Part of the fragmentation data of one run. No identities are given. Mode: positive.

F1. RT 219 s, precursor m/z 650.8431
  183.1537; 233
  201.1240; 298
  215.1397; 193
  228.1352; 188
  229.1522; 253
  232.1397; 192
  235.1115; 217
  243.1312; 167
  245.1148; 432
  258.1508; 165
  263.1377; 204
  279.1336; 378
  314.1695; 251
  353.2182; 204
  364.1544; 429
  372.1764; 178
  403.1975; 164
  463.2140; 260
  647.3427; 224
  648.3570; 264
  649.3095; 170
  650.8481; 999

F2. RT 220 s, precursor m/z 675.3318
  86.1006; 149
  129.1052; 159
  147.0796; 188
  171.1165; 175
  185.1273; 164
  201.1267; 145
  215.1385; 306
  228.1313; 225
  229.1184; 258
  229.1553; 999
  245.1258; 157
  246.1423; 199
  247.1153; 150
  263.1006; 197
  263.1405; 153
  300.1599; 137
  358.1553; 140
  415.2002; 170
  429.2234; 331
  476.2467; 163
  672.4072; 259
  673.3221; 158

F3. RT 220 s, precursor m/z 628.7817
  105.0703; 244
  147.1152; 118
  181.0607; 189
  188.1037; 90
  198.0878; 47
  199.0730; 147
  215.1394; 57
  216.0985; 999
  217.1019; 77
  245.1268; 64
  278.1525; 155
  328.1172; 65
  345.1391; 248
  376.1678; 61
  442.1571; 58
  459.1820; 63
  522.2718; 486
  523.2784; 135
  524.2766; 74
  606.2474; 61
  620.2756; 59
  628.7831; 147

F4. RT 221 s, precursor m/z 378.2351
  86.1030; 228
  103.0596; 59
  110.0742; 113
  112.0934; 73
  120.0843; 999
  121.0880; 121
  129.1072; 71
  130.0686; 74
  136.0748; 105
  166.0924; 115
  172.1186; 67
  175.1207; 64
  183.0999; 61
  185.1601; 104
  186.0896; 61
  187.1316; 66
  195.1142; 68
  229.1530; 163
  233.1642; 66
  235.1227; 61
  263.1373; 63
  296.1688; 76

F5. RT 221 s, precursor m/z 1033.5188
  397.2079; 81
  415.2203; 138
  435.1884; 999
  436.1947; 207
  437.1873; 81
  468.2420; 75
  486.2551; 203
  487.2584; 78
  506.2269; 392
  507.2242; 57
  510.2938; 95
  528.2993; 250
  581.3280; 242
  582.3309; 76
  599.3374; 638
  600.3431; 352
  601.3386; 91
  619.3091; 61
  690.3577; 52
  866.4610; 51
  884.4730; 49
  1033.5253; 499

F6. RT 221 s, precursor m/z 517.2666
  86.1017; 526
  104.0570; 332
  120.0843; 317
  129.1060; 365
  143.1210; 508
  150.0599; 391
  159.0928; 396
  173.1336; 333
  185.1303; 442
  187.1426; 393
  197.1294; 495
  199.1807; 378
  201.1227; 832
  215.1391; 999
  227.1732; 406
  229.1509; 414
  251.1064; 393
  257.1487; 326
  286.1752; 373
  326.1700; 431
  397.2084; 414
  435.1861; 333

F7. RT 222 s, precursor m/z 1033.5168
  211.1428; 64
  229.1595; 105
  415.2205; 143
  435.1888; 999
  436.1940; 265
  437.1732; 74
  486.2547; 210
  487.2556; 73
  498.2862; 64
  506.2277; 279
  507.2168; 79
  510.2816; 74
  528.3000; 214
  571.3339; 93
  581.3310; 145
  582.3262; 66
  599.3411; 703
  600.3405; 229
  601.3387; 61
  619.3172; 63
  1030.5448; 70
  1033.5261; 260

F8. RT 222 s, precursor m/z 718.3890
  86.1018; 371
  143.1217; 419
  169.1024; 265
  171.1138; 716
  187.1444; 493
  201.1246; 530
  215.1411; 622
  228.1328; 480
  229.1166; 348
  229.1539; 293
  243.1374; 407
  244.0973; 457
  245.1176; 388
  254.1484; 618
  272.1580; 999
  274.1152; 250
  330.1630; 603
  343.1515; 284
  359.1767; 278
  367.2341; 246
  482.2601; 283
  500.2708; 398

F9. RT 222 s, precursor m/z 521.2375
  86.0996; 527
  120.0836; 999
  129.1042; 667
  136.0780; 596
  147.0786; 416
  147.1176; 366
  199.1826; 688
  201.1241; 472
  203.1211; 413
  215.1409; 454
  217.1335; 500
  227.0722; 357
  227.1753; 472
  229.1567; 705
  233.1632; 354
  244.0934; 411
  245.1282; 569
  249.1612; 416
  277.1202; 536
  278.1515; 736
  328.1292; 651
  425.2254; 374

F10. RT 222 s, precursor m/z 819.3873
  129.1057; 276
  147.0750; 200
  203.1021; 187
  207.1137; 189
  211.1456; 175
  215.1391; 251
  227.1012; 169
  229.1551; 464
  245.1126; 501
  292.1260; 280
  317.1239; 171
  357.1860; 224
  447.2285; 175
  471.2115; 254
  472.2156; 276
  490.2297; 999
  491.2288; 334
  553.2921; 189
  561.2567; 250
  660.3278; 267
  714.3632; 242
  819.3858; 338

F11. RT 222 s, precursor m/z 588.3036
  86.1026; 788
  120.0848; 691
  129.1033; 646
  136.0780; 499
  159.0945; 485
  169.1360; 453
  185.1635; 357
  187.1071; 380
  197.1295; 467
  200.1401; 527
  201.1229; 731
  207.1142; 463
  211.1467; 440
  213.0903; 371
  215.1393; 579
  226.1171; 448
  228.1328; 394
  229.1554; 999
  243.1191; 437
  245.1279; 384
  247.1266; 423
  263.1380; 424

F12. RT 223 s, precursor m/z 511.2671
  86.1019; 304
  116.0746; 122
  120.0828; 171
  129.1068; 154
  136.0791; 107
  141.1059; 87
  143.1205; 125
  157.1357; 999
  158.1387; 98
  173.1340; 121
  185.1302; 565
  199.1787; 167
  201.1242; 409
  215.1373; 151
  228.1724; 100
  229.1178; 317
  229.1548; 181
  243.1412; 97
  300.1561; 395
  385.2459; 100
  438.2711; 99
  494.2686; 339

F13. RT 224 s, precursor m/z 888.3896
  120.0844; 72
  129.1038; 69
  173.0947; 65
  186.1250; 107
  204.0889; 53
  226.1199; 61
  235.1425; 51
  263.1388; 84
  288.0993; 144
  310.1742; 93
  367.1991; 136
  401.2044; 186
  407.1690; 76
  435.1656; 144
  436.1700; 61
  443.2253; 63
  454.2300; 90
  489.2332; 56
  522.1915; 129
  611.3527; 85
  705.3132; 58
  888.3948; 999

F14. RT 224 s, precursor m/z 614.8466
  120.0840; 222
  147.0813; 121
  183.1505; 241
  201.1225; 707
  202.1274; 154
  217.1574; 231
  227.1749; 193
  229.1201; 999
  242.1501; 136
  243.1338; 164
  244.1297; 560
  251.1029; 219
  258.1442; 196
  259.1278; 311
  261.1570; 196
  302.1476; 205
  357.1995; 161
  376.1444; 160
  385.1881; 205
  387.1890; 178
  486.2556; 161
  502.2657; 319

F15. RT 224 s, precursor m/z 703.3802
  86.1016; 240
  129.1040; 294
  143.1217; 221
  159.0844; 250
  173.1306; 255
  185.1279; 281
  185.1624; 232
  187.1087; 755
  201.1247; 456
  212.1017; 265
  213.0860; 353
  215.1390; 999
  229.1182; 366
  229.1557; 331
  242.1142; 236
  243.1331; 847
  245.1271; 267
  342.1987; 452
  358.1648; 475
  425.2479; 219
  443.2508; 293
  471.2421; 513

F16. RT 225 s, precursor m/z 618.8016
  86.1003; 153
  120.0819; 352
  186.0890; 210
  199.1791; 149
  201.1236; 225
  227.1749; 128
  228.1322; 141
  229.1191; 313
  229.1563; 181
  243.1349; 186
  244.1281; 692
  245.1263; 181
  261.1273; 249
  261.1595; 134
  263.1383; 253
  302.1490; 999
  303.1503; 157
  329.2141; 172
  332.1601; 142
  357.2122; 209
  433.1873; 187
  618.8044; 522

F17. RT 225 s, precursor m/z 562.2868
  86.1024; 500
  110.0736; 113
  120.0841; 198
  129.1051; 317
  136.0793; 158
  150.0620; 358
  157.1360; 999
  158.1377; 167
  159.0937; 166
  185.1295; 960
  186.1342; 131
  199.1834; 169
  200.1366; 113
  201.1233; 324
  217.0846; 108
  227.1759; 97
  229.1183; 476
  229.1521; 107
  235.1131; 97
  265.0841; 475
  279.1341; 113
  298.2138; 125

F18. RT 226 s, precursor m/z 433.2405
  84.0863; 267
  86.1002; 429
  102.0598; 235
  110.0748; 266
  116.0744; 193
  120.0839; 999
  129.1060; 565
  130.0685; 313
  132.0842; 283
  136.0782; 306
  143.0504; 194
  143.1186; 607
  155.0819; 190
  156.0792; 251
  157.1054; 197
  159.0936; 541
  170.0602; 232
  173.1296; 204
  175.1201; 184
  201.1208; 261
  229.1552; 205
  263.1403; 442

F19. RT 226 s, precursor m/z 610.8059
  86.1016; 270
  129.1068; 258
  159.0922; 999
  169.1376; 272
  173.1324; 214
  185.1285; 217
  187.0722; 281
  187.1101; 239
  197.1285; 264
  199.1093; 240
  201.1207; 236
  213.1615; 247
  215.1386; 336
  229.1145; 245
  229.1537; 831
  285.1565; 439
  294.1784; 243
  316.1282; 347
  373.1472; 352
  384.2246; 363
  502.1948; 276
  608.2877; 217

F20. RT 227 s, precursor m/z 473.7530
  86.1034; 235
  116.0742; 227
  120.0834; 882
  129.1068; 492
  130.0656; 224
  155.0847; 209
  159.0935; 255
  171.1125; 228
  199.1821; 999
  200.1405; 220
  201.1240; 245
  211.1449; 258
  215.1423; 362
  227.1752; 728
  228.1356; 346
  229.1236; 207
  229.1552; 895
  243.1713; 243
  245.1292; 341
  249.1229; 186
  263.1384; 654
  284.1271; 245

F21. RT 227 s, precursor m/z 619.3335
  86.1017; 399
  120.0840; 775
  129.1056; 560
  155.0833; 287
  159.0940; 388
  177.0556; 471
  185.0954; 367
  197.1300; 226
  200.1393; 385
  201.1240; 392
  204.1323; 267
  217.1327; 270
  227.1023; 248
  233.1657; 257
  244.1304; 406
  244.1664; 243
  245.1276; 296
  332.1571; 327
  475.9940; 227
  477.9880; 225
  540.0046; 999
  558.0159; 262

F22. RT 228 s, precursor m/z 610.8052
  86.1000; 479
  129.1038; 330
  130.0719; 315
  136.0757; 296
  147.0796; 289
  159.0931; 999
  169.1352; 343
  187.0773; 334
  187.1416; 396
  197.1310; 447
  201.1240; 308
  203.1214; 389
  212.1024; 551
  215.1392; 594
  229.1552; 687
  242.1557; 299
  243.1328; 394
  244.1281; 310
  279.1339; 296
  285.1498; 435
  373.1573; 261
  385.2418; 425

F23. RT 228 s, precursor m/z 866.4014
  120.0859; 135
  129.1102; 167
  169.1355; 106
  204.0881; 109
  226.1237; 122
  228.1333; 175
  229.1167; 171
  244.1331; 109
  245.0857; 106
  245.1233; 103
  247.1042; 128
  328.1150; 101
  333.1946; 250
  366.1348; 114
  392.1761; 136
  473.2284; 129
  491.2599; 161
  534.3343; 119
  606.2303; 126
  862.4547; 99
  863.4890; 104
  866.4003; 999

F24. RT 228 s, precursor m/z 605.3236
  86.1018; 179
  116.0745; 282
  120.0845; 226
  129.1056; 180
  201.1252; 259
  203.1220; 207
  211.1461; 195
  213.1568; 169
  215.1376; 325
  217.1339; 357
  229.1169; 205
  229.1550; 265
  242.1476; 388
  243.1338; 180
  245.1301; 227
  263.1389; 548
  295.1278; 165
  343.1947; 279
  392.1786; 999
  393.1851; 198
  472.2585; 268
  605.3176; 211

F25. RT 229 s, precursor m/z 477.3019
  86.1021; 414
  120.0855; 241
  129.1065; 176
  136.0781; 114
  155.0845; 204
  159.0947; 161
  199.1807; 973
  200.1848; 114
  201.1199; 104
  215.1406; 182
  218.1483; 160
  227.1752; 999
  228.1805; 125
  229.1541; 216
  256.1267; 107
  263.1397; 277
  284.1259; 488
  285.1237; 108
  331.2320; 110
  369.2089; 110
  397.2061; 222
  468.2476; 122

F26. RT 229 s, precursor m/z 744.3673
  187.1082; 164
  187.1471; 136
  201.1258; 159
  215.1397; 147
  217.1195; 133
  229.1555; 166
  247.1108; 667
  260.0838; 204
  283.1772; 276
  402.1590; 393
  459.2436; 205
  510.2924; 155
  513.2930; 439
  514.2960; 163
  515.2440; 357
  516.2523; 126
  529.2823; 999
  530.2870; 299
  531.2819; 127
  553.2994; 275
  626.3410; 127
  742.4133; 173

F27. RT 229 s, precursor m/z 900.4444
  203.1029; 108
  229.1551; 999
  244.1113; 112
  263.1442; 112
  281.1865; 104
  332.1415; 101
  373.2043; 94
  373.2455; 116
  441.2282; 125
  472.2775; 113
  513.2943; 388
  514.3132; 127
  534.2552; 105
  584.2831; 99
  631.1627; 95
  684.2197; 101
  846.3812; 116
  897.3963; 130
  897.4285; 141
  897.5215; 151
  898.4145; 124
  898.5002; 118

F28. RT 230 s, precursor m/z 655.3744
  86.1029; 134
  130.0522; 181
  147.0790; 747
  201.1239; 185
  212.1049; 351
  229.1172; 99
  229.1557; 100
  260.1603; 468
  280.1612; 91
  296.1992; 180
  297.1944; 96
  313.1876; 72
  325.1857; 264
  385.2466; 90
  454.2224; 191
  455.2402; 76
  471.2543; 999
  472.2622; 209
  513.2976; 139
  584.3453; 189
  585.3387; 77
  627.3383; 109

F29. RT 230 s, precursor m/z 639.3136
  120.0847; 341
  129.1047; 193
  136.0791; 265
  183.1477; 256
  189.0703; 400
  197.1282; 414
  199.1094; 264
  201.1270; 185
  207.1146; 374
  213.1580; 204
  215.1387; 455
  227.1011; 219
  229.1560; 231
  237.1239; 645
  254.1503; 999
  255.1507; 260
  260.1040; 236
  272.1618; 688
  290.1127; 303
  327.1993; 440
  361.1529; 422
  403.1991; 264

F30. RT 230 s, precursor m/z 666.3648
  86.1013; 413
  130.0519; 283
  147.0772; 973
  183.1117; 432
  187.1068; 237
  201.1232; 928
  212.1029; 296
  215.1375; 622
  229.1544; 263
  260.1598; 438
  263.1390; 235
  296.1952; 912
  313.1836; 258
  343.1959; 595
  385.2455; 653
  414.2211; 263
  456.2817; 286
  471.2549; 999
  493.2382; 670
  494.2374; 328
  513.3043; 415
  666.3658; 496

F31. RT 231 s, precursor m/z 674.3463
  129.1053; 372
  185.1288; 262
  185.1645; 999
  187.1075; 619
  187.1426; 371
  213.1626; 381
  215.1410; 587
  227.1040; 495
  227.1716; 303
  229.1547; 523
  243.1384; 328
  260.1603; 277
  263.1402; 898
  280.1275; 408
  300.1621; 259
  384.2616; 286
  412.2538; 631
  565.7836; 269
  566.3013; 465
  672.2969; 321
  672.3784; 452
  672.4423; 389

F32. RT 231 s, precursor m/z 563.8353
  86.1017; 100
  129.1049; 106
  136.0790; 87
  156.0792; 97
  171.1139; 125
  173.1271; 78
  199.1067; 84
  201.1243; 999
  207.1122; 118
  211.1427; 78
  213.1619; 112
  217.1370; 79
  229.1156; 401
  229.1529; 106
  231.1146; 108
  263.1397; 95
  270.1820; 84
  277.1132; 194
  279.1354; 85
  302.1491; 145
  330.2018; 138
  358.1618; 101

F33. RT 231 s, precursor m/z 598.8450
  86.1011; 94
  143.1212; 79
  147.1141; 45
  157.1347; 581
  158.1391; 55
  171.1152; 45
  185.1298; 415
  186.1317; 64
  242.1495; 999
  243.1531; 118
  258.1448; 52
  275.1686; 93
  327.2371; 390
  328.2380; 83
  342.1251; 77
  355.2307; 214
  356.2353; 55
  388.2594; 66
  421.7343; 107
  427.2155; 51
  455.2108; 147
  568.2983; 75

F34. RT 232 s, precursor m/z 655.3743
  86.1013; 236
  130.0515; 260
  147.0796; 680
  173.1286; 155
  187.1088; 251
  199.1792; 180
  201.1246; 225
  203.1006; 148
  211.1459; 155
  212.1028; 405
  215.1358; 170
  229.1575; 295
  260.1594; 432
  288.1023; 193
  296.1964; 150
  314.2053; 160
  325.1866; 258
  454.2311; 279
  471.2536; 999
  472.2605; 343
  513.3063; 161
  584.3478; 221

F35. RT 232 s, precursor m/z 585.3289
  86.1014; 281
  120.0855; 207
  129.1062; 479
  147.0793; 506
  159.0911; 188
  185.1305; 292
  185.1691; 242
  187.1465; 222
  197.1257; 186
  199.1800; 231
  201.1209; 342
  215.1402; 769
  218.1174; 271
  227.1751; 349
  228.1330; 191
  229.1181; 364
  229.1553; 999
  243.1438; 347
  244.1304; 207
  345.2265; 321
  458.3109; 342
  585.3224; 785

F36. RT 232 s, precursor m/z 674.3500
  116.0779; 173
  129.1058; 218
  147.0804; 188
  155.0816; 167
  185.1313; 190
  185.1663; 173
  187.1089; 245
  199.1065; 198
  215.1388; 260
  229.1559; 438
  263.1384; 999
  264.1401; 219
  299.1797; 190
  300.1588; 194
  302.1369; 183
  313.1870; 253
  316.1782; 175
  384.2588; 220
  412.2536; 615
  413.2619; 243
  443.2164; 194
  674.3552; 260

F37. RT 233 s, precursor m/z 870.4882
  159.0931; 111
  197.1257; 136
  201.1231; 161
  211.1426; 119
  229.1569; 109
  254.1474; 105
  286.1753; 684
  287.1797; 174
  373.1702; 166
  385.2363; 141
  458.2616; 163
  468.2457; 238
  481.2392; 106
  486.2538; 918
  487.2550; 185
  557.3291; 103
  567.3246; 226
  585.3198; 999
  586.3300; 288
  587.3248; 119
  613.3280; 124
  870.4980; 233

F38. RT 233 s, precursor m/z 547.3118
  86.1002; 184
  120.0845; 171
  129.1055; 265
  136.0791; 115
  143.1197; 107
  147.0791; 141
  157.1000; 146
  159.0985; 148
  173.1302; 154
  187.0888; 123
  187.1481; 129
  199.1082; 113
  201.1258; 244
  211.1433; 105
  215.1222; 343
  229.1170; 116
  229.1522; 123
  243.1154; 161
  246.1212; 171
  263.1398; 999
  300.1507; 112
  494.2710; 109

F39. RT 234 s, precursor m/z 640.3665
  84.0872; 156
  159.0951; 153
  173.1282; 230
  185.1659; 515
  187.1093; 229
  187.1458; 197
  201.1277; 214
  211.1430; 250
  212.1073; 160
  213.1605; 471
  215.1381; 194
  218.1146; 151
  229.1175; 202
  229.1552; 999
  244.1307; 563
  245.1095; 439
  246.1163; 181
  284.1937; 321
  300.1520; 275
  328.1808; 163
  385.2527; 149
  638.3400; 171

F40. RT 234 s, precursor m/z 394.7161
  86.1018; 317
  120.0843; 999
  131.1199; 217
  132.0829; 199
  132.1017; 165
  159.0953; 197
  169.1371; 367
  187.0696; 174
  201.1036; 178
  201.1254; 150
  214.1551; 190
  217.1359; 175
  226.1190; 274
  235.1201; 145
  242.1495; 269
  243.1463; 149
  259.1772; 181
  276.1328; 218
  299.1685; 205
  325.1820; 205
  330.1419; 190
  370.2112; 270

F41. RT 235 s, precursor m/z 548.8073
  86.1018; 101
  120.0830; 80
  129.1037; 98
  157.0983; 70
  159.0930; 67
  173.1303; 100
  187.1091; 45
  199.1792; 50
  201.1236; 82
  215.1238; 138
  217.1303; 50
  227.1770; 55
  229.1563; 106
  230.1586; 62
  263.1017; 52
  263.1392; 999
  264.1412; 151
  286.1626; 43
  300.1674; 46
  320.1566; 71
  494.2717; 126
  508.2971; 48

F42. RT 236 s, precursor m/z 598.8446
  86.1024; 118
  129.1057; 175
  136.0736; 110
  143.1186; 111
  147.1151; 106
  157.1365; 282
  159.0955; 129
  185.1315; 224
  223.1064; 131
  229.1508; 297
  230.1574; 107
  242.1498; 999
  243.1571; 163
  300.1895; 138
  327.2375; 220
  342.1268; 109
  355.2312; 258
  357.1775; 117
  398.1666; 129
  554.2410; 173
  596.2973; 141
  597.3112; 130

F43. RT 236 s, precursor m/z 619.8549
  86.1019; 119
  120.0835; 50
  132.1064; 53
  143.1212; 54
  171.1166; 76
  187.1411; 63
  197.1319; 92
  201.1221; 94
  215.1367; 83
  227.1055; 68
  227.1762; 71
  229.1234; 67
  229.1544; 999
  230.1575; 178
  243.1379; 53
  263.1410; 121
  270.1810; 102
  341.2213; 73
  361.6896; 81
  554.2794; 56
  617.3586; 81
  618.3530; 67

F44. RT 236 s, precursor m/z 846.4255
  205.0918; 24
  211.1435; 33
  227.1059; 27
  244.1286; 999
  245.1334; 85
  263.1303; 34
  357.2126; 34
  387.1793; 40
  558.3260; 60
  605.3203; 27
  616.2947; 25
  636.7856; 24
  657.3449; 34
  703.3391; 25
  726.3932; 28
  807.9903; 47
  842.4961; 31
  843.3943; 36
  843.4319; 32
  844.4563; 90
  844.5040; 44
  846.4252; 114

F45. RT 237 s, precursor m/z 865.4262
  157.1362; 132
  185.1307; 168
  201.1254; 148
  229.1177; 161
  263.1013; 163
  300.1543; 999
  334.1393; 284
  338.1724; 197
  344.1453; 251
  385.2419; 261
  413.2376; 220
  435.1859; 176
  510.2594; 138
  518.2593; 151
  528.2656; 566
  562.2494; 385
  633.2917; 365
  675.3369; 420
  746.3730; 484
  747.3774; 183
  847.4216; 137
  865.4289; 501

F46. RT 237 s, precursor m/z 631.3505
  86.1008; 205
  129.1059; 251
  143.1191; 230
  171.1135; 509
  173.1276; 368
  185.1299; 254
  187.1071; 229
  187.1454; 255
  189.1237; 245
  201.1229; 371
  213.1623; 245
  215.1355; 259
  229.1551; 999
  263.1392; 293
  270.1803; 480
  330.1600; 242
  342.1996; 213
  399.2298; 465
  419.1940; 195
  445.2409; 407
  512.3023; 218
  516.2480; 226

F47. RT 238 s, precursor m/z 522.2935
  86.1021; 287
  110.0725; 174
  120.0846; 600
  136.0801; 229
  166.0880; 166
  173.1293; 178
  185.1620; 424
  199.1793; 828
  201.1216; 178
  215.1368; 243
  227.1763; 724
  231.1154; 170
  233.1629; 292
  235.1053; 224
  242.1510; 195
  243.1361; 519
  244.1362; 201
  261.1494; 272
  263.1371; 212
  277.1186; 999
  295.1294; 239
  374.2102; 184

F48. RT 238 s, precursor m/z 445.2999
  84.0877; 73
  86.1011; 274
  110.0739; 128
  120.0845; 77
  129.1051; 103
  130.0683; 233
  132.0840; 82
  136.0785; 73
  144.0840; 60
  159.0933; 162
  169.1008; 57
  173.1306; 999
  174.1308; 135
  199.0948; 79
  199.1825; 92
  200.1355; 60
  201.1248; 212
  211.0761; 75
  237.1320; 69
  245.1892; 70
  327.1319; 61
  350.2204; 57

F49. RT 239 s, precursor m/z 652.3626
  120.0848; 112
  129.1064; 162
  147.1145; 108
  185.1709; 341
  187.1418; 160
  212.1065; 136
  213.1600; 999
  214.1628; 148
  215.1496; 127
  229.1611; 353
  263.1466; 123
  288.1985; 142
  302.1528; 137
  314.2196; 348
  315.2101; 126
  328.1490; 104
  370.1841; 117
  374.2489; 108
  489.2942; 113
  643.3264; 104
  650.3507; 143
  652.3647; 102

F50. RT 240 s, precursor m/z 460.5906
  86.1027; 143
  102.0589; 178
  120.0840; 704
  129.1070; 287
  147.1150; 133
  159.1166; 268
  173.1296; 151
  187.1489; 140
  201.1181; 195
  207.1122; 999
  215.1425; 212
  226.1143; 155
  226.1533; 138
  235.1071; 397
  243.1147; 127
  243.1315; 142
  244.1329; 207
  244.1664; 545
  249.1235; 234
  277.1163; 206
  364.1521; 207
  414.2346; 131

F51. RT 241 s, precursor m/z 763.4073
  173.1305; 155
  185.1286; 201
  203.1059; 138
  213.1229; 150
  263.1029; 236
  300.1533; 999
  344.1434; 239
  385.2403; 488
  413.2343; 590
  414.2405; 190
  417.2162; 148
  447.2224; 253
  528.2593; 995
  529.2602; 420
  562.2465; 438
  647.3395; 236
  656.3467; 163
  675.3314; 865
  676.3342; 386
  760.4235; 180
  761.3773; 280
  763.4158; 166

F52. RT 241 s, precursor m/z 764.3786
  120.0839; 153
  157.1369; 292
  185.1312; 232
  201.1248; 264
  229.1231; 194
  229.1531; 97
  237.1205; 140
  263.1035; 161
  300.1559; 999
  301.1560; 139
  334.1394; 111
  344.1426; 354
  345.1455; 101
  385.2427; 187
  387.1853; 85
  413.2384; 135
  415.1821; 98
  491.2134; 79
  528.2617; 209
  562.2535; 181
  675.3311; 88
  764.3748; 141

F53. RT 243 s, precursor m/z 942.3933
  147.1145; 121
  369.1234; 173
  388.1006; 213
  473.1835; 197
  501.1801; 676
  502.1832; 222
  572.2205; 775
  573.2265; 181
  601.3265; 193
  611.3336; 247
  643.2547; 849
  644.2563; 214
  701.2338; 119
  716.3714; 181
  756.3369; 858
  757.3265; 229
  855.4182; 280
  856.4056; 204
  930.3056; 249
  931.3137; 174
  940.4948; 153
  942.3942; 999

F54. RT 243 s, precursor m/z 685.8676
  86.1014; 212
  136.0773; 348
  187.1081; 231
  187.1469; 777
  197.1323; 339
  199.1837; 236
  215.1409; 999
  249.1595; 253
  254.1524; 189
  277.1530; 222
  310.2094; 972
  311.2170; 192
  328.2202; 226
  343.1961; 728
  444.2395; 170
  463.2875; 171
  491.2784; 187
  581.2942; 180
  606.3171; 341
  641.3497; 270
  652.3400; 217
  685.8651; 422

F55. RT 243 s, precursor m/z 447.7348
  102.0437; 349
  120.0836; 285
  129.1053; 515
  130.0536; 234
  141.1083; 243
  156.0500; 216
  159.0918; 782
  166.0613; 294
  173.1287; 227
  183.1502; 256
  185.1039; 281
  199.0886; 832
  204.1366; 878
  209.1395; 410
  220.1104; 255
  223.1591; 263
  227.0850; 551
  237.1336; 999
  254.1596; 500
  302.1506; 402
  350.2174; 270
  390.2151; 334

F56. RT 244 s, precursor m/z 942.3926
  215.1391; 209
  369.1216; 240
  383.1924; 245
  388.0923; 234
  473.1876; 197
  501.1801; 838
  564.7228; 189
  572.2159; 731
  573.2342; 270
  643.2565; 751
  644.2567; 281
  645.2693; 197
  749.2787; 183
  756.3440; 551
  757.3410; 253
  855.4061; 403
  939.4422; 220
  939.4894; 285
  939.5475; 287
  940.4227; 268
  940.5522; 233
  942.3958; 999

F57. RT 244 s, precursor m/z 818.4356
  129.1034; 122
  159.0942; 612
  187.0884; 218
  187.1050; 191
  215.1411; 158
  229.1590; 143
  272.1714; 170
  300.1603; 195
  315.1630; 179
  357.1992; 127
  358.1921; 160
  373.1842; 999
  374.1909; 417
  446.2626; 450
  486.2699; 273
  487.2729; 117
  515.2819; 119
  543.3004; 191
  599.2974; 126
  632.3401; 232
  687.3370; 117
  818.4451; 231

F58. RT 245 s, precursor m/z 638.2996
  86.0995; 185
  120.0835; 999
  129.1037; 343
  130.0927; 173
  147.1142; 170
  159.0983; 215
  173.1298; 260
  187.1080; 219
  199.1758; 347
  200.1379; 153
  201.1241; 262
  215.1407; 202
  229.1174; 207
  229.1529; 207
  244.0994; 147
  260.1085; 171
  263.0993; 327
  263.1387; 443
  300.1894; 163
  375.2027; 186
  410.2417; 154
  635.3552; 212

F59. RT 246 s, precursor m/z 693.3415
  86.1015; 133
  110.0737; 91
  120.0858; 68
  129.1060; 108
  157.1339; 225
  173.1316; 62
  183.1518; 73
  185.1307; 338
  201.1239; 448
  229.1181; 269
  229.1543; 146
  235.1041; 89
  242.1506; 120
  244.1634; 102
  281.1130; 261
  300.1540; 999
  301.1575; 96
  306.1486; 66
  344.1444; 93
  385.2424; 108
  394.1911; 76
  413.2453; 62

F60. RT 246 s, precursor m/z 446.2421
  110.0739; 237
  120.0838; 262
  125.0762; 196
  129.1053; 310
  130.0664; 166
  136.0782; 184
  143.1199; 355
  156.0526; 293
  159.0938; 402
  166.0836; 201
  171.1122; 206
  173.1298; 196
  183.1492; 295
  199.0893; 999
  201.1240; 296
  204.1376; 267
  227.0849; 537
  237.1333; 340
  254.1625; 443
  256.1423; 224
  279.1709; 186
  302.1480; 228

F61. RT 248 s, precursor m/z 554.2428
  120.0871; 14
  147.1155; 10
  148.0051; 33
  157.1012; 12
  211.1484; 15
  215.1383; 21
  226.1572; 13
  476.2129; 15
  494.2155; 10
  500.2091; 34
  502.2269; 13
  502.2564; 12
  516.1904; 19
  518.2210; 131
  519.2256; 35
  520.2236; 20
  520.2635; 11
  536.2333; 299
  537.2344; 79
  538.2343; 24
  552.2229; 17
  554.2436; 999

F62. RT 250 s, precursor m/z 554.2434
  86.1037; 12
  110.0753; 11
  126.0252; 15
  148.0072; 41
  159.1209; 11
  161.1355; 13
  187.1442; 11
  229.1637; 10
  494.2144; 17
  495.2283; 11
  500.2110; 47
  501.2041; 15
  502.2521; 13
  516.1868; 11
  518.2217; 129
  519.2296; 38
  534.1899; 12
  536.2352; 347
  537.2361; 113
  538.2341; 37
  545.2505; 13
  554.2449; 999

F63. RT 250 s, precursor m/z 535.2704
  126.0239; 273
  148.0063; 958
  159.1187; 71
  208.0643; 70
  319.2385; 128
  337.2507; 401
  338.2546; 129
  355.2629; 195
  462.2639; 999
  463.2678; 339
  464.2671; 89
  480.2745; 777
  481.2771; 281
  482.2780; 93
  484.2485; 308
  498.2847; 76
  500.2089; 121
  502.2561; 717
  503.2615; 75
  518.2213; 535
  519.2241; 168
  520.2687; 453

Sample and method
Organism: Mus musculus
Mass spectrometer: maXis 4G
Study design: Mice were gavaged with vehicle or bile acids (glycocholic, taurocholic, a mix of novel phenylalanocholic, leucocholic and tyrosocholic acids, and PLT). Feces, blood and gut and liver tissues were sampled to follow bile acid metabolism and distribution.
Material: duodenum
Treatment: PLT bile acid gavage
Extract: methanol-water (7:3)
Dataset: Bile acids gavage experiment
